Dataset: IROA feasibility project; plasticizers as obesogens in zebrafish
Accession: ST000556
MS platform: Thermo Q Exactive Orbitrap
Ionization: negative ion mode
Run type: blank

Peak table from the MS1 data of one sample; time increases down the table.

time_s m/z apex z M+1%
766 134.036 6.1e3 - -
766 171.020 5.9e3 - -
766 215.010 2.4e4 - -
766 93.008 2.3e4 - -
766 168.030 6.8e3 - -
766 180.840 5.9e3 - -
767 92.025 3.0e4 - -
767 91.030 1.1e4 - -
767 131.036 6.5e3 - -
767 192.928 6.3e3 - -
767 80.974 2.4e4 - -
767 257.212 8.0e3 - -
767 235.133 7.0e3 - -
767 78.958 7.9e3 - -
768 383.241 1.5e4 - -
768 359.083 1.6e4 1 27
768 91.022 3.2e4 - -
768 349.055 1.7e4 1 30
768 297.047 1.4e4 1 16
768 94.980 1.1e4 - -
769 444.891 6.5e3 - -
769 305.176 8.4e3 - -
769 183.139 8.2e3 - -
770 103.976 6.8e3 - -
770 562.897 8.2e3 - -
770 92.025 2.7e4 - -
771 297.171 8.0e3 - -
771 335.052 3.4e4 1 21
771 112.989 2.2e4 - -
771 630.886 6.0e3 - -
772 82.971 1.1e4 - -
772 172.868 6.7e3 - -
772 238.072 5.9e3 - -
773 309.175 4.7e4 1 20
773 656.882 6.9e3 - -
773 277.145 6.0e3 - -
774 829.585 6.0e3 - -
774 416.895 6.4e3 - -
775 249.149 3.0e4 1 17
775 92.025 2.5e4 - -
776 249.113 4.4e4 1 13
776 311.169 4.0e4 - -
777 194.082 8.1e3 - -
778 263.165 4.4e4 1 19
778 172.941 6.5e3 - -
778 587.204 5.8e3 - -
778 112.989 2.0e4 - -
778 111.020 6.5e3 - -
778 92.025 2.7e4 - -
778 351.230 1.8e4 1 14
778 83.036 1.5e4 - -
778 451.230 1.4e4 1 32
778 277.145 6.6e3 - -
778 285.207 1.8e4 1 11
778 90.999 1.6e4 - -
779 373.213 9.1e3 - -
780 363.143 8.4e3 - -
780 92.025 2.5e4 - -
780 353.199 3.4e4 1 21
782 112.999 2.6e4 - -
782 243.196 1.5e4 - -
782 94.980 8.9e3 - -
784 312.172 8.8e3 - -
785 397.225 1.8e4 - -
785 630.886 6.7e3 - -
786 92.928 1.2e4 - -
786 94.980 1.0e4 - -
786 75.008 6.4e3 - -
786 421.227 1.7e4 1 27
786 313.239 1.4e4 - -
787 233.155 1.5e4 1 15
787 92.025 2.8e4 - -
787 441.253 1.1e4 - -
787 88.004 7.3e3 - -
787 84.990 9.6e3 - -
788 92.007 4.3e4 - -
788 93.008 2.0e4 - -
788 429.151 8.9e3 - -
789 361.163 3.6e4 1 24
789 90.999 1.3e4 - -
789 339.181 6.5e3 - -
789 103.976 6.4e3 - -
789 168.030 6.2e3 - -
789 126.881 6.3e3 - -
789 271.228 9.4e3 - -
789 172.868 6.3e3 - -
789 270.135 5.9e3 - -
790 84.990 1.0e4 - -
790 829.580 9.8e3 1 46
790 620.855 6.0e3 - -
790 630.886 6.1e3 - -
790 269.131 3.5e4 - -
792 266.104 1.0e4 - -
792 371.244 7.6e3 - -
792 94.980 1.1e4 - -
792 223.134 1.1e4 - -
793 112.989 2.2e4 - -
793 110.036 7.0e3 - -
794 311.169 3.9e4 1 21
794 481.145 1.2e4 - -
